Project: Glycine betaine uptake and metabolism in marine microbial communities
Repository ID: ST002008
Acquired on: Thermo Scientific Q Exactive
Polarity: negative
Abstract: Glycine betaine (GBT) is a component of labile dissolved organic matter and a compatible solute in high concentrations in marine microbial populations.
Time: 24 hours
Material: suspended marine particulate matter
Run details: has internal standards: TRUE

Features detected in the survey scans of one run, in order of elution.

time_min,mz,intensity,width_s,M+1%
10.11,414.163,1.8e5,13,-
10.11,244.904,1.2e5,12,-
10.13,146.024,1.2e5,18,-
10.14,188.954,1.2e5,23,-
10.16,189.002,2.3e5,12,-
10.17,335.050,3.6e5,8,-
10.19,228.995,1.1e5,4,-
10.20,85.028,2.7e5,21,-
10.20,168.024,2.0e5,15,-
10.20,60.978,2.0e5,12,-
10.20,182.031,1.5e5,10,-
10.20,312.902,1.4e5,19,-
10.22,60.869,5.9e5,8,-
10.22,210.059,2.3e5,17,-
10.22,175.062,1.3e5,7,-
10.22,328.879,9.5e4,17,-
10.22,89.023,8.3e4,4,-
10.23,61.017,2.4e5,49,-
10.23,214.080,2.0e5,11,-
10.23,157.011,1.0e5,16,-
10.25,61.003,3.3e5,22,-
10.25,167.012,3.1e5,31,-
10.27,60.967,2.6e5,10,-
10.28,143.107,2.1e5,46,-
10.31,121.028,3.1e5,34,-
10.31,61.027,3.1e5,29,-
10.31,101.023,1.7e5,32,-
10.33,74.023,1.7e5,8,-
10.33,96.008,1.1e5,4,-
10.33,141.000,1.0e5,13,-
10.34,214.080,1.9e5,14,-
10.34,114.019,1.2e5,6,-
10.34,216.970,9.4e4,11,-
10.36,120.056,3.2e5,14,-
10.37,118.040,4.2e5,5,-
10.37,157.051,3.3e5,20,-
10.37,131.035,3.3e5,13,-
10.37,256.236,1.4e5,14,-
10.37,238.949,1.0e5,14,-
10.39,247.912,1.2e5,7,-
10.40,203.092,2.0e5,14,-
10.40,125.899,1.9e5,29,-
10.40,146.024,9.5e4,5,-
10.40,256.891,8.8e4,6,-
10.42,166.054,4.8e5,68,-
10.42,284.268,9.2e4,6,-
10.43,199.170,1.3e5,12,-
10.43,171.138,1.1e5,13,-
10.45,61.998,2.1e5,20,-
10.45,244.903,1.5e5,10,-
10.46,131.035,4.1e5,6,-
10.46,166.957,1.2e5,7,-
10.48,65.013,5.2e5,7,-
10.48,92.024,5.1e5,4,-
10.48,68.013,5.0e5,5,-
10.48,136.051,4.0e5,5,-
10.48,134.035,3.8e5,15,-
10.48,122.035,3.3e5,15,-
10.48,157.051,2.9e5,7,-
10.48,65.997,2.7e5,9,-
10.48,111.055,2.5e5,15,-
10.48,124.051,2.4e5,18,-
10.48,95.024,2.3e5,13,-
10.48,297.057,1.6e5,12,-
10.48,125.035,1.1e5,14,-
10.48,291.040,8.8e4,6,-
10.48,283.629,7.7e4,6,-
10.49,181.071,4.7e5,10,-
10.49,275.075,3.6e5,14,-
10.49,91.021,2.2e5,43,-
10.49,138.066,2.1e5,14,-
10.49,214.933,1.2e5,27,-
10.51,141.000,8.6e4,10,-
10.52,88.003,1.8e5,4,-
10.54,283.637,9.0e4,21,-
10.57,61.027,3.0e5,10,-
10.57,254.096,2.2e5,12,-
10.57,129.091,9.5e4,14,-
10.59,60.980,3.0e5,6,-
10.60,107.024,2.5e5,9,-
10.60,99.019,2.3e5,13,-
10.60,147.067,2.2e5,21,-
10.60,162.066,1.9e5,5,-
10.60,96.008,1.5e5,12,-
10.62,173.081,4.1e5,12,-
10.62,60.974,1.6e5,12,-
10.63,61.003,4.8e5,12,-
10.63,172.976,1.2e5,28,-
10.65,280.906,2.3e5,24,-
10.65,112.984,1.4e5,76,-
10.66,60.967,2.0e5,6,-
10.66,117.018,1.7e5,17,-
10.66,146.024,1.2e5,11,-
10.68,60.957,3.1e5,20,-
10.68,60.967,2.9e5,5,-
10.68,85.028,1.5e5,29,-
10.70,61.017,3.8e5,9,-
10.70,227.964,2.0e5,34,-
10.70,164.035,1.3e5,36,-
10.71,346.872,1.4e5,12,-
10.71,214.077,9.7e4,11,-
10.73,194.939,3.7e5,9,-
10.73,155.946,2.8e5,13,-
10.73,61.027,2.8e5,11,-
10.73,61.998,2.6e5,11,-
10.73,237.124,2.0e5,31,-
10.73,310.902,1.7e5,10,-
10.74,96.976,5.4e5,15,-
10.74,232.924,5.1e5,11,-
10.74,102.055,1.7e5,65,-
10.74,77.968,1.6e5,4,-
10.76,173.957,5.8e5,13,-
10.76,174.954,3.8e5,11,-
10.76,134.972,1.9e5,13,-
10.76,184.062,1.2e5,13,-
10.76,234.932,1.1e5,6,-
10.76,286.912,9.7e4,8,-
10.78,138.019,1.1e5,4,-
10.79,177.077,1.7e5,11,-
10.79,156.954,1.4e5,13,-
10.79,117.928,1.4e5,14,-
10.79,96.984,1.0e5,14,-
10.81,208.934,4.3e5,12,-
10.81,84.008,2.4e5,37,-
10.81,150.937,2.0e5,17,-
10.82,131.035,5.4e5,9,-
10.82,171.067,4.4e5,12,-
10.82,120.056,3.9e5,14,-
10.82,121.051,3.5e5,17,-
10.82,134.035,3.3e5,12,-
10.82,157.051,3.0e5,14,-
10.82,198.078,2.0e5,13,-
10.82,201.077,1.2e5,6,-
10.84,105.045,6.1e5,4,-
10.84,118.040,5.1e5,7,-
10.84,130.040,4.4e5,11,-
10.84,133.051,3.6e5,9,-
10.84,159.067,3.3e5,10,-
10.84,134.960,2.6e5,16,-
10.84,90.009,2.5e5,8,-
10.84,186.078,2.4e5,18,-
10.84,144.056,2.0e5,10,-
10.84,172.062,1.8e5,5,-
10.84,146.072,1.5e5,10,-
10.84,121.040,1.2e5,10,-
10.84,187.061,1.1e5,7,-
10.84,161.083,9.8e4,9,-
10.84,190.073,9.1e4,12,-
10.86,194.905,4.7e5,22,-
10.86,195.051,1.7e5,14,-
10.87,87.008,1.7e5,24,-
10.87,78.918,1.7e5,30,-
10.87,138.066,1.6e5,14,-
10.87,135.055,1.1e5,11,-
10.89,293.176,1.4e5,30,-
10.89,199.170,1.3e5,12,-
10.89,235.954,1.1e5,17,-
10.91,348.870,1.0e5,9,-
10.91,129.055,8.3e4,8,-
10.92,88.003,1.3e5,15,-
10.92,141.000,1.3e5,16,-
10.95,61.998,2.0e5,12,-
10.97,214.080,2.4e5,14,-
10.97,114.019,1.2e5,20,-
11.00,79.956,1.3e5,13,-
11.02,61.027,2.9e5,24,-
11.02,174.077,1.9e5,10,-
11.04,120.056,4.1e5,6,-
11.04,130.040,4.1e5,5,-
11.04,147.067,2.0e5,7,-
11.04,130.027,1.5e5,11,-
11.04,146.071,1.5e5,6,-
11.05,136.051,4.9e5,5,-
11.05,148.051,4.9e5,6,-
11.05,92.024,4.7e5,6,-
11.05,163.062,4.0e5,7,-
11.05,123.055,3.0e5,7,-
11.05,110.035,2.8e5,6,-
11.05,162.066,2.5e5,8,-
11.05,404.559,1.7e5,21,-
11.05,121.040,1.4e5,6,-
11.05,125.899,1.0e5,9,-
11.08,138.066,1.4e5,5,-
11.12,61.005,2.5e5,22,-
11.12,117.018,1.6e5,8,-
11.12,328.879,1.5e5,43,-
11.12,74.024,1.2e5,8,-
11.13,256.891,1.5e5,67,-
11.15,146.024,1.1e5,30,-
11.16,85.028,1.3e5,4,-
11.16,100.039,8.5e4,10,-
11.18,165.040,1.1e5,14,-
11.20,136.051,5.5e5,5,-
11.20,163.062,5.0e5,13,-
11.20,148.051,4.8e5,6,-
11.20,122.035,4.5e5,5,-
11.20,133.051,4.3e5,5,-
11.20,134.035,4.3e5,4,-
11.20,81.045,4.2e5,4,-
11.20,118.040,4.0e5,8,-
